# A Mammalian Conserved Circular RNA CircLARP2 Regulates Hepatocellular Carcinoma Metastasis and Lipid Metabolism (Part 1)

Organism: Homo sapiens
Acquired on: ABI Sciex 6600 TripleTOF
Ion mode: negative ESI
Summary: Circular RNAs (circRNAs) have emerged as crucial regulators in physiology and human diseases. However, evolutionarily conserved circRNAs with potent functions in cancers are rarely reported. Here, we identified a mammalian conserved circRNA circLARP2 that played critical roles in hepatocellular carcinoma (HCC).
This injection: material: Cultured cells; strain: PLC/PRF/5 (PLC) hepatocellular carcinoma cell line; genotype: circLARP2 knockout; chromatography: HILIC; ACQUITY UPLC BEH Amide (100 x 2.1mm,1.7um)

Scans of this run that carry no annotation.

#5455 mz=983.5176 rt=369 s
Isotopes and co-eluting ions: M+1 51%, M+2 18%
Abundant [>25%] at m/z 983.521.
Less abundant [5-25%] at m/z 726.390 / 726.355.
Low abundance [<5%] at m/z 924.038 / 895.936 / 863.339 / 727.363 / 726.420 / 726.329 / 644.104 / 245.083 / 118.047.

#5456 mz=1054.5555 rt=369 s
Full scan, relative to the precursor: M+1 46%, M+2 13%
Abundant [>25%] at m/z 1054.552.
Low abundance [<5%] at m/z 983.516.

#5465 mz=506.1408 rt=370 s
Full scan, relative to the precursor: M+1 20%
Abundant [>25%] at m/z 164.037 / 61.987.
Less abundant [5-25%] at m/z 445.154 / 179.053 / 161.049 / 119.037 / 113.026 / 104.039 / 89.022 / 62.992.
Low abundance [<5%] at m/z 131.046 / 119.031 / 85.030 / 71.013.

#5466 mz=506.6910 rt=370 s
Abundant [>25%] at m/z 445.166 / 165.041 / 164.037 / 113.037 / 61.986.
Less abundant [5-25%] at m/z 431.665 / 185.024 / 161.042 / 131.036 / 96.007 / 89.022 / 71.016 / 62.987 / 46.995.

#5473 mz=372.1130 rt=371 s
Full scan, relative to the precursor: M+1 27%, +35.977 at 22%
Abundant [>25%] at m/z 240.078 / 145.095 / 125.044 / 113.036 / 104.038 / 96.012 / 59.016.
Less abundant [5-25%] at m/z 195.059 / 195.049 / 177.035 / 166.089 / 118.046 / 81.034 / 74.027.

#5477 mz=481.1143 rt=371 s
Abundant [>25%] at m/z 360.972 / 316.917 / 276.087 / 242.083 / 197.017 / 161.040 / 149.045 / 131.031 / 113.023 / 101.025 / 89.029 / 89.023 / 78.953 / 59.015.

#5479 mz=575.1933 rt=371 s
Abundant [>25%] at m/z 170.998 / 131.047 / 113.024.
Less abundant [5-25%] at m/z 515.056 / 515.040 / 497.155 / 296.149 / 161.042 / 149.042 / 143.027 / 131.025 / 112.000 / 89.023.

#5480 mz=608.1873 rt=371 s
Abundant [>25%] at m/z 164.031 / 161.051 / 149.043 / 131.036 / 113.024 / 85.028.
Less abundant [5-25%] at m/z 165.039 / 161.040 / 152.996 / 143.034 / 131.049 / 114.027 / 89.026 / 71.016.

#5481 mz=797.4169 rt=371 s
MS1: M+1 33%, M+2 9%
Abundant [>25%] at m/z 797.418.
Low abundance [<5%] at m/z 794.932 / 794.888 / 767.422 / 767.383 / 690.341 / 678.351.

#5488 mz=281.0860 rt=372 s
Abundant [>25%] at m/z 168.044 / 154.060 / 152.996 / 78.957.
Less abundant [5-25%] at m/z 171.011 / 137.032 / 104.041 / 101.027 / 96.965 / 93.049.
Low abundance [<5%] at m/z 136.050 / 85.026 / 67.029 / 59.019.

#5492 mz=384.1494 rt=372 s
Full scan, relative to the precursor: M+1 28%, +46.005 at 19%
Abundant [>25%] at m/z 242.081 / 168.044 / 78.958.
Less abundant [5-25%] at m/z 171.004 / 152.997 / 119.032 / 59.013.
Low abundance [<5%] at m/z 197.025 / 184.112 / 128.033 / 101.020 / 100.037.

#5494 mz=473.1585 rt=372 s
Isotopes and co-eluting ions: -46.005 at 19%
Abundant [>25%] at m/z 391.033 / 342.248 / 276.926 / 131.046.
Less abundant [5-25%] at m/z 390.950 / 334.929 / 242.078 / 214.154 / 197.017 / 152.996 / 114.021 / 113.033 / 104.034 / 74.021.

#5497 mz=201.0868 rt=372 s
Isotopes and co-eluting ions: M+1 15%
Abundant [>25%] at m/z 139.091 / 74.023 / 59.011.
Less abundant [5-25%] at m/z 129.041 / 127.087 / 104.038.

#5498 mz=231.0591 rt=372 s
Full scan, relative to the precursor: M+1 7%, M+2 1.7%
Abundant [>25%] at m/z 104.035 / 74.026.

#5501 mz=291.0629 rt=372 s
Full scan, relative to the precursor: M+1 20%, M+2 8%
Abundant [>25%] at m/z 164.039 / 104.037 / 74.023.
Less abundant [5-25%] at m/z 131.046 / 113.035 / 100.040 / 62.992.
Low abundance [<5%] at m/z 128.034 / 127.047 / 118.058 / 114.024 / 78.955 / 47.970 / 46.997.

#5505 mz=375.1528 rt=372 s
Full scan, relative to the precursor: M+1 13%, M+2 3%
Abundant [>25%] at m/z 118.049 / 74.026.
Less abundant [5-25%] at m/z 242.081.

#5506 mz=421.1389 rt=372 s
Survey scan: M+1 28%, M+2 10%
Abundant [>25%] at m/z 164.041 / 118.049.
Less abundant [5-25%] at m/z 242.079 / 152.991 / 100.038 / 74.024 / 62.989.

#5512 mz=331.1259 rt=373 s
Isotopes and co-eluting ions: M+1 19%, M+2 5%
Abundant [>25%] at m/z 242.081 / 168.044 / 78.962 / 74.023.
Less abundant [5-25%] at m/z 171.000 / 152.998 / 146.048 / 72.991.
Low abundance [<5%] at m/z 238.986 / 213.025 / 185.057 / 182.051 / 82.997 / 73.992.

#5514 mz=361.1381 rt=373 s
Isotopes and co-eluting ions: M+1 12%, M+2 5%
Abundant [>25%] at m/z 104.035.
Less abundant [5-25%] at m/z 74.024.
Low abundance [<5%] at m/z 242.079 / 168.046.

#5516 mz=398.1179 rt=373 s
Abundant [>25%] at m/z 141.016 / 118.053 / 59.013.
Less abundant [5-25%] at m/z 242.074.
Low abundance [<5%] at m/z 171.006 / 152.989 / 78.957 / 74.024.

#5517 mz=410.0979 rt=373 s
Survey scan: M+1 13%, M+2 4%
Abundant [>25%] at m/z 152.996.
Less abundant [5-25%] at m/z 78.959.
Low abundance [<5%] at m/z 141.013.

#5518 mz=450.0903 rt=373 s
Abundant [>25%] at m/z 242.079 / 185.019 / 152.992.
Less abundant [5-25%] at m/z 171.009 / 110.988 / 78.955.
Low abundance [<5%] at m/z 364.993 / 276.919 / 272.947 / 194.044 / 193.033 / 192.979 / 168.035 / 150.976.

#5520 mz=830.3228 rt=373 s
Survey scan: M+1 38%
Abundant [>25%] at m/z 316.117 / 242.079.
Less abundant [5-25%] at m/z 571.121 / 442.130 / 428.102 / 328.050 / 171.002 / 134.047.
Low abundance [<5%] at m/z 685.205 / 573.228 / 572.115 / 460.080 / 317.122 / 304.028.

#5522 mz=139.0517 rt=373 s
Abundant [>25%] at m/z 59.016.

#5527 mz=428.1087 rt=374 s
Abundant [>25%] at m/z 171.005 / 78.960.
Low abundance [<5%] at m/z 131.044.

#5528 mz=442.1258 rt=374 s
Abundant [>25%] at m/z 185.020.
Less abundant [5-25%] at m/z 171.004 / 110.987 / 78.963.
Low abundance [<5%] at m/z 152.994.

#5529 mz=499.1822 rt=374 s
Abundant [>25%] at m/z 242.078.
Less abundant [5-25%] at m/z 185.020 / 78.959.
Low abundance [<5%] at m/z 171.009 / 168.038 / 152.992 / 78.965.

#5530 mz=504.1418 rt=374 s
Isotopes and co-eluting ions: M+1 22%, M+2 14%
Abundant [>25%] at m/z 247.038 / 242.080 / 195.041 / 183.042 / 169.054.
Less abundant [5-25%] at m/z 229.030 / 213.053 / 201.051 / 157.061 / 151.052 / 125.078.
Low abundance [<5%] at m/z 203.056 / 139.048 / 74.027.

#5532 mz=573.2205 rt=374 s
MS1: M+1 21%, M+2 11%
Abundant [>25%] at m/z 242.080.
Less abundant [5-25%] at m/z 316.112 / 59.014.
Low abundance [<5%] at m/z 571.120 / 243.085 / 171.004.

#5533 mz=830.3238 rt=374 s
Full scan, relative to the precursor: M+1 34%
Abundant [>25%] at m/z 316.119 / 242.078.
Less abundant [5-25%] at m/z 428.105.
Low abundance [<5%] at m/z 830.322 / 573.214 / 499.181 / 442.135 / 442.114 / 317.115 / 243.085 / 185.022 / 171.004.

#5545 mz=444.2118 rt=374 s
Abundant [>25%] at m/z 187.108 / 116.068.
Less abundant [5-25%] at m/z 313.148 / 145.102.
Low abundance [<5%] at m/z 313.171 / 242.078 / 213.092 / 196.055 / 185.022 / 130.092 / 117.070 / 103.051 / 100.033 / 96.012.

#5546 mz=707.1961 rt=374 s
Abundant [>25%] at m/z 450.083 / 379.009 / 364.996.
Less abundant [5-25%] at m/z 391.019 / 242.076 / 187.109 / 185.016 / 171.005 / 145.095.
Low abundance [<5%] at m/z 286.979 / 272.947 / 242.089 / 187.123 / 143.115.

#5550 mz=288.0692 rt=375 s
Abundant [>25%] at m/z 161.036 / 131.047 / 104.031 / 101.022 / 99.050 / 99.046 / 85.035 / 78.957 / 57.035.

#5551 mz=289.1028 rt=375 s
Abundant [>25%] at m/z 128.037.
Less abundant [5-25%] at m/z 84.047.
Low abundance [<5%] at m/z 253.079 / 177.071 / 148.060 / 135.028 / 130.053 / 123.059 / 118.049 / 100.047 / 82.030 / 74.026 / 68.050 / 41.005.

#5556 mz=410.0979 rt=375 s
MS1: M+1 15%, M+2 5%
Abundant [>25%] at m/z 152.996.
Less abundant [5-25%] at m/z 78.958.

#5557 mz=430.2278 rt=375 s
Abundant [>25%] at m/z 152.997.
Less abundant [5-25%] at m/z 400.222 / 173.007 / 171.004 / 118.049 / 78.963.
Low abundance [<5%] at m/z 412.213 / 300.206 / 174.077 / 173.088 / 131.081 / 130.057 / 115.051 / 80.966.

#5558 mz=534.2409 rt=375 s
Abundant [>25%] at m/z 534.244 / 414.198.
Less abundant [5-25%] at m/z 516.217 / 384.189 / 331.169 / 314.134 / 277.085 / 128.042.
Low abundance [<5%] at m/z 284.125 / 279.051 / 259.072 / 242.072 / 217.117 / 153.003.

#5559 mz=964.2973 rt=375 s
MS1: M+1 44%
Abundant [>25%] at m/z 964.289 / 893.247 / 707.175 / 534.231 / 534.218 / 450.074 / 414.192 / 379.012.
Less abundant [5-25%] at m/z 636.116 / 442.115 / 414.215 / 391.011 / 379.029 / 242.072.

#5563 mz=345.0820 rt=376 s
Abundant [>25%] at m/z 271.218 / 214.197 / 161.047 / 152.999 / 145.100 / 99.047 / 87.007 / 78.960 / 78.955.
Less abundant [5-25%] at m/z 128.036 / 114.018 / 88.036 / 88.008 / 74.024.

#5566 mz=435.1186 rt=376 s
Abundant [>25%] at m/z 316.910 / 242.873 / 242.074 / 210.035 / 192.994 / 183.078 / 177.028 / 170.044 / 152.997 / 116.071 / 104.028 / 98.060 / 87.005 / 78.958.

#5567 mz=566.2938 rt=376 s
Abundant [>25%] at m/z 566.289.
Less abundant [5-25%] at m/z 548.291 / 539.443 / 420.222 / 341.181 / 309.096 / 297.183 / 197.021 / 145.063 / 128.031 / 87.004.

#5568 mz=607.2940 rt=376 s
Abundant [>25%] at m/z 607.291 / 577.279.
Less abundant [5-25%] at m/z 566.299 / 566.272 / 533.283 / 389.215 / 384.230 / 351.023 / 350.004 / 309.099 / 241.168 / 192.987 / 186.041 / 148.041.

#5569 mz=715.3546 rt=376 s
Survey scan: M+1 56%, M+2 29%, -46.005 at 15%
Abundant [>25%] at m/z 715.344.
Less abundant [5-25%] at m/z 607.287.
Low abundance [<5%] at m/z 713.094 / 671.339 / 671.313 / 577.286 / 566.275 / 494.265 / 406.238 / 397.996 / 234.995 / 220.084 / 153.095 / 104.034.

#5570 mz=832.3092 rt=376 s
Abundant [>25%] at m/z 715.348 / 442.121 / 428.114 / 185.020 / 171.006.
Less abundant [5-25%] at m/z 715.314 / 685.208 / 454.123 / 410.113 / 318.089 / 256.102 / 242.078 / 236.004 / 197.007.

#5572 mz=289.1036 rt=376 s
Abundant [>25%] at m/z 128.036.
Less abundant [5-25%] at m/z 84.046.
Low abundance [<5%] at m/z 177.071 / 82.031.

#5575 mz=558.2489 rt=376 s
Abundant [>25%] at m/z 558.252 / 528.265 / 528.242 / 383.115 / 104.034 / 89.027.
Less abundant [5-25%] at m/z 443.176 / 409.183 / 269.019 / 225.029 / 167.083 / 161.047 / 113.022 / 78.956.

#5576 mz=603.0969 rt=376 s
Abundant [>25%] at m/z 603.098 / 269.024.
Less abundant [5-25%] at m/z 539.097 / 346.135 / 339.074 / 334.923 / 311.086 / 274.987 / 268.176 / 235.032 / 225.018 / 223.020 / 195.053 / 104.035.

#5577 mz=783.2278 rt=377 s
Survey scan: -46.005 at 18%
Abundant [>25%] at m/z 526.119 / 269.022.
Less abundant [5-25%] at m/z 527.129.
Low abundance [<5%] at m/z 723.034 / 641.034 / 603.084 / 560.914 / 527.106 / 527.055 / 526.155 / 494.068 / 466.070 / 380.981 / 242.072.

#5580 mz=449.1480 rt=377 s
Abundant [>25%] at m/z 348.119 / 348.093 / 269.008 / 247.055 / 242.078 / 210.061 / 171.007 / 104.034 / 87.004.

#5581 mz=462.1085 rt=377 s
Abundant [>25%] at m/z 319.999 / 301.081 / 153.001 / 152.990 / 87.008.
Less abundant [5-25%] at m/z 197.015 / 184.100 / 170.046 / 160.059 / 131.041 / 128.031 / 113.021 / 89.013 / 59.016.

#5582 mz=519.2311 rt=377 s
Abundant [>25%] at m/z 311.078 / 298.133 / 210.127 / 185.022 / 183.074 / 180.073 / 119.034 / 114.056 / 100.037.
Less abundant [5-25%] at m/z 157.058 / 155.083 / 152.985 / 98.945 / 59.010.

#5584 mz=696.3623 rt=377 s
Abundant [>25%] at m/z 696.361 / 566.292.
Less abundant [5-25%] at m/z 567.268 / 566.335 / 566.211 / 521.075 / 440.120 / 420.225 / 328.984 / 310.100 / 309.104 / 242.072 / 193.090 / 145.061.

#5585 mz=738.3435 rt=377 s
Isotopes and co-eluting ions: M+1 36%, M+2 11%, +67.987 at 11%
Abundant [>25%] at m/z 738.337 / 517.246.
Less abundant [5-25%] at m/z 696.361 / 518.259 / 518.240.
Low abundance [<5%] at m/z 696.376 / 597.077 / 547.070 / 480.988 / 296.166 / 245.072.

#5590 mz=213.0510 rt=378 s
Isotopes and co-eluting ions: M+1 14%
Abundant [>25%] at m/z 151.057 / 131.038 / 114.020 / 113.033 / 110.052 / 78.960 / 71.015 / 68.051 / 61.985 / 41.997.

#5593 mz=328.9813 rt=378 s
Abundant [>25%] at m/z 152.992 / 98.064 / 87.011.
Less abundant [5-25%] at m/z 241.128 / 180.120 / 170.046 / 154.060 / 145.095 / 130.086 / 128.034 / 114.053 / 113.073 / 96.970 / 78.960.

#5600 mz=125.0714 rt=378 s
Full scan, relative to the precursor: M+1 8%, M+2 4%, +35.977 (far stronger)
Abundant [>25%] at m/z 41.009.

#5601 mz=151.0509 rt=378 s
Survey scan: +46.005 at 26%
Abundant [>25%] at m/z 59.014.

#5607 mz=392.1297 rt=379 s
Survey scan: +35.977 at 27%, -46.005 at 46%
Abundant [>25%] at m/z 367.098.
Less abundant [5-25%] at m/z 187.044.
Low abundance [<5%] at m/z 349.085 / 205.055 / 195.049 / 179.060 / 179.045 / 177.037 / 171.074 / 125.025 / 113.026 / 100.037.

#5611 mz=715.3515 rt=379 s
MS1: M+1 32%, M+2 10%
Abundant [>25%] at m/z 715.355.
Less abundant [5-25%] at m/z 671.317 / 548.110 / 131.036.
Low abundance [<5%] at m/z 713.072 / 672.315 / 671.343 / 494.249 / 406.238 / 271.019 / 259.069 / 161.040 / 113.024 / 104.038.

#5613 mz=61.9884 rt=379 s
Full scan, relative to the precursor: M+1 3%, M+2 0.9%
Abundant [>25%] at m/z 61.992 / 45.995.
